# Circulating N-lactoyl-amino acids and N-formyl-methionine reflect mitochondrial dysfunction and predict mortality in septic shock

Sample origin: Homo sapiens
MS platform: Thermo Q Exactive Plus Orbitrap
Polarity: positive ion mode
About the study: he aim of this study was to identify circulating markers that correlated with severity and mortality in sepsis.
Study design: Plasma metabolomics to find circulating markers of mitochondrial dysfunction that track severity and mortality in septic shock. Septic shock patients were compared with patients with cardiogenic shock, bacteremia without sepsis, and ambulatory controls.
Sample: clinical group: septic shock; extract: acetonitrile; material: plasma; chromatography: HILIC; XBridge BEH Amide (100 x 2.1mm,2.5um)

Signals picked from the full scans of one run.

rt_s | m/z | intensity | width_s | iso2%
311 | 361.139 | 4.9e5 | 5 | -
311 | 97.028 | 4.8e5 | 7 | -
311 | 133.032 | 4.6e5 | 8 | -
311 | 397.149 | 4.3e5 | 6 | -
311 | 127.039 | 4.2e5 | 8 | -
311 | 163.060 | 3.7e5 | 7 | -
311 | 175.071 | 2.9e5 | 8 | -
311 | 184.133 | 2.9e5 | 6 | -
311 | 151.070 | 2.7e5 | 7 | -
311 | 202.071 | 2.7e5 | 7 | -
311 | 225.047 | 2.5e5 | 8 | -
311 | 666.692 | 2.5e5 | 5 | -
311 | 317.128 | 2.3e5 | 5 | -
311 | 88.908 | 2.2e5 | 5 | -
311 | 436.035 | 2.2e5 | 5 | -
311 | 227.103 | 2.2e5 | 14 | -
311 | 117.054 | 2.1e5 | 5 | -
311 | 396.150 | 1.7e5 | 6 | -
311 | 242.067 | 1.6e5 | 9 | -
311 | 102.045 | 1.6e5 | 6 | -
311 | 536.181 | 1.6e5 | 8 | -
311 | 176.038 | 1.4e5 | 8 | -
311 | 479.202 | 1.4e5 | 9 | -
311 | 160.060 | 1.3e5 | 5 | -
311 | 175.119 | 1.2e5 | 12 | -
311 | 185.092 | 9.6e4 | 8 | -
311 | 100.039 | 8.6e4 | 12 | -
312 | 174.112 | 1.2e6 | 6 | -
312 | 132.065 | 1.1e6 | 5 | -
312 | 162.076 | 8.7e5 | 13 | -
312 | 301.118 | 6.7e5 | 10 | -
312 | 254.088 | 4.2e5 | 7 | -
312 | 168.096 | 3.4e5 | 12 | -
312 | 844.168 | 3.3e5 | 6 | -
312 | 248.089 | 3.2e5 | 5 | -
312 | 162.022 | 2.5e5 | 6 | -
312 | 345.129 | 2.1e5 | 7 | -
312 | 925.218 | 2.0e5 | 5 | -
312 | 192.069 | 2.0e5 | 6 | -
312 | 114.037 | 1.7e5 | 6 | -
312 | 146.027 | 1.6e5 | 10 | -
312 | 209.092 | 1.5e5 | 10 | -
312 | 100.021 | 1.2e5 | 10 | -
312 | 293.098 | 1.2e5 | 8 | -
312 | 158.129 | 1.1e5 | 7 | -
312 | 87.055 | 9.3e4 | 8 | -
312 | 115.070 | 8.4e4 | 13 | -
313 | 838.160 | 1.2e6 | 7 | 30
313 | 91.352 | 1.0e6 | 6 | -
313 | 91.054 | 6.3e5 | 9 | -
313 | 80.049 | 6.3e5 | 44 | -
313 | 858.258 | 6.1e5 | 6 | -
313 | 277.089 | 6.1e5 | 8 | -
313 | 915.268 | 4.9e5 | 5 | -
313 | 402.053 | 4.9e5 | 8 | -
313 | 289.176 | 4.4e5 | 6 | -
313 | 273.101 | 4.1e5 | 6 | -
313 | 118.065 | 4.1e5 | 7 | -
313 | 91.464 | 3.0e5 | 6 | -
313 | 132.044 | 2.7e5 | 7 | -
313 | 160.043 | 2.2e5 | 10 | -
313 | 281.113 | 2.2e5 | 5 | -
313 | 257.074 | 2.1e5 | 5 | -
313 | 163.042 | 1.7e5 | 6 | -
313 | 165.058 | 1.7e5 | 6 | -
313 | 124.039 | 1.5e5 | 18 | -
313 | 91.351 | 1.5e5 | 5 | -
313 | 258.119 | 1.4e5 | 5 | -
313 | 256.081 | 1.4e5 | 12 | -
313 | 232.118 | 1.3e5 | 6 | -
313 | 218.139 | 1.2e5 | 14 | -
314 | 186.106 | 1.0e6 | 9 | -
314 | 283.140 | 5.0e5 | 6 | -
314 | 286.119 | 4.3e5 | 6 | -
314 | 180.069 | 2.2e5 | 7 | -
314 | 101.071 | 1.2e5 | 14 | -
314 | 177.999 | 1.2e5 | 5 | -
315 | 202.082 | 1.3e6 | 6 | -
315 | 341.029 | 1.3e6 | 6 | 14
315 | 350.154 | 1.2e6 | 5 | -
315 | 413.141 | 1.2e6 | 5 | -
315 | 132.077 | 8.2e5 | 6 | -
315 | 252.078 | 7.8e5 | 5 | -
315 | 343.063 | 6.0e5 | 5 | -
315 | 412.196 | 3.7e5 | 9 | -
315 | 191.103 | 3.5e5 | 6 | -
315 | 298.035 | 2.4e5 | 5 | -
315 | 189.123 | 2.3e5 | 6 | -
315 | 281.100 | 2.0e5 | 3 | -
315 | 254.099 | 1.8e5 | 6 | -
315 | 264.108 | 1.7e5 | 6 | -
315 | 188.092 | 1.6e5 | 12 | -
315 | 164.092 | 1.4e5 | 8 | -
315 | 136.062 | 1.1e5 | 10 | -
315 | 217.155 | 9.7e4 | 5 | -
316 | 263.074 | 1.5e6 | 8 | -
316 | 286.159 | 1.3e6 | 6 | -
316 | 128.071 | 1.2e6 | 16 | -
316 | 205.118 | 9.7e5 | 8 | -
316 | 245.083 | 9.2e5 | 6 | -
316 | 334.139 | 7.3e5 | 6 | -
316 | 302.121 | 6.2e5 | 7 | -
316 | 366.116 | 4.7e5 | 5 | -
316 | 271.092 | 4.1e5 | 6 | -
316 | 190.107 | 3.4e5 | 8 | -
316 | 258.108 | 2.7e5 | 5 | -
316 | 220.064 | 2.3e5 | 7 | -
316 | 308.141 | 2.2e5 | 6 | -
316 | 372.136 | 1.9e5 | 5 | -
316 | 198.124 | 1.8e5 | 5 | -
316 | 208.118 | 1.4e5 | 4 | -
316 | 302.142 | 1.3e5 | 5 | -
316 | 227.139 | 1.2e5 | 7 | -
316 | 309.131 | 8.7e4 | 6 | -
318 | 120.066 | 3.7e5 | 11 | -
318 | 191.018 | 2.4e5 | 5 | -
318 | 304.158 | 2.1e5 | 6 | -
318 | 428.192 | 1.9e5 | 5 | -
318 | 265.105 | 1.5e5 | 7 | -
318 | 208.100 | 1.1e5 | 6 | -
319 | 346.222 | 1.1e6 | 6 | -
319 | 245.161 | 9.7e5 | 7 | -
319 | 267.120 | 4.3e5 | 6 | -
319 | 102.055 | 3.6e5 | 7 | -
319 | 267.109 | 3.3e5 | 6 | -
319 | 241.056 | 2.9e5 | 5 | -
319 | 278.123 | 2.6e5 | 5 | -
319 | 285.119 | 2.1e5 | 5 | -
319 | 388.074 | 1.8e5 | 7 | -
319 | 228.098 | 1.5e5 | 7 | -
319 | 227.128 | 1.4e5 | 5 | -
319 | 139.098 | 1.3e5 | 8 | -
319 | 213.123 | 1.2e5 | 13 | -
319 | 216.098 | 1.2e5 | 12 | -
319 | 280.165 | 9.7e4 | 5 | -
319 | 432.064 | 9.4e4 | 6 | -
319 | 284.143 | 9.2e4 | 7 | -
319 | 218.059 | 7.9e4 | 8 | -
320 | 134.081 | 1.5e6 | 7 | -
320 | 417.198 | 9.7e5 | 6 | -
320 | 233.063 | 6.6e5 | 6 | -
320 | 212.999 | 3.6e5 | 5 | -
320 | 239.052 | 2.6e5 | 5 | -
320 | 259.094 | 1.6e5 | 8 | -
320 | 170.092 | 1.6e5 | 21 | -
320 | 226.155 | 1.5e5 | 7 | -
320 | 317.111 | 1.4e5 | 5 | -
320 | 548.291 | 1.2e5 | 5 | -
320 | 307.026 | 1.1e5 | 5 | -
321 | 442.207 | 1.4e6 | 6 | -
321 | 117.066 | 1.2e6 | 5 | -
321 | 88.076 | 6.4e5 | 11 | -
321 | 344.207 | 6.4e5 | 7 | -
321 | 119.073 | 4.9e5 | 5 | -
321 | 215.139 | 4.1e5 | 21 | -
321 | 317.056 | 4.1e5 | 8 | -
321 | 492.174 | 4.1e5 | 7 | 30
321 | 453.115 | 4.0e5 | 5 | -
321 | 277.097 | 3.5e5 | 6 | -
321 | 857.226 | 2.8e5 | 5 | -
321 | 159.076 | 2.7e5 | 6 | -
321 | 362.151 | 2.5e5 | 26 | -
321 | 93.065 | 2.3e5 | 5 | -
321 | 76.076 | 2.2e5 | 8 | -
321 | 75.055 | 1.7e5 | 20 | -
321 | 136.022 | 1.6e5 | 41 | -
321 | 132.115 | 1.1e5 | 7 | -
321 | 104.992 | 8.0e4 | 7 | -
322 | 160.097 | 1.1e6 | 8 | -
322 | 245.107 | 9.4e5 | 5 | -
322 | 160.108 | 4.7e5 | 7 | -
322 | 279.048 | 3.9e5 | 6 | -
322 | 194.118 | 3.9e5 | 26 | -
322 | 225.047 | 3.3e5 | 4 | -
322 | 221.042 | 2.4e5 | 4 | -
322 | 117.102 | 2.3e5 | 7 | -
322 | 375.098 | 2.1e5 | 8 | -
322 | 275.068 | 2.1e5 | 4 | -
322 | 165.063 | 1.8e5 | 5 | -
322 | 796.149 | 1.2e5 | 6 | -
322 | 192.102 | 1.1e5 | 10 | -
324 | 283.062 | 6.8e5 | 4 | -
324 | 219.027 | 6.7e5 | 5 | -
324 | 96.927 | 5.4e5 | 4 | -
324 | 456.222 | 3.4e5 | 4 | -
324 | 147.022 | 9.6e4 | 6 | -
324 | 391.284 | 9.3e4 | 20 | -
325 | 176.128 | 3.4e5 | 5 | -
325 | 162.899 | 2.4e5 | 7 | -
325 | 414.743 | 2.1e5 | 5 | -
325 | 476.744 | 2.1e5 | 5 | -
325 | 182.035 | 2.0e5 | 5 | -
325 | 78.956 | 2.0e5 | 5 | -
326 | 314.787 | 7.5e5 | 6 | -
326 | 232.842 | 6.4e5 | 11 | -
326 | 179.982 | 5.6e5 | 5 | -
326 | 268.142 | 5.5e5 | 6 | -
326 | 276.832 | 4.7e5 | 9 | -
326 | 198.053 | 4.5e5 | 5 | -
326 | 376.788 | 3.8e5 | 8 | -
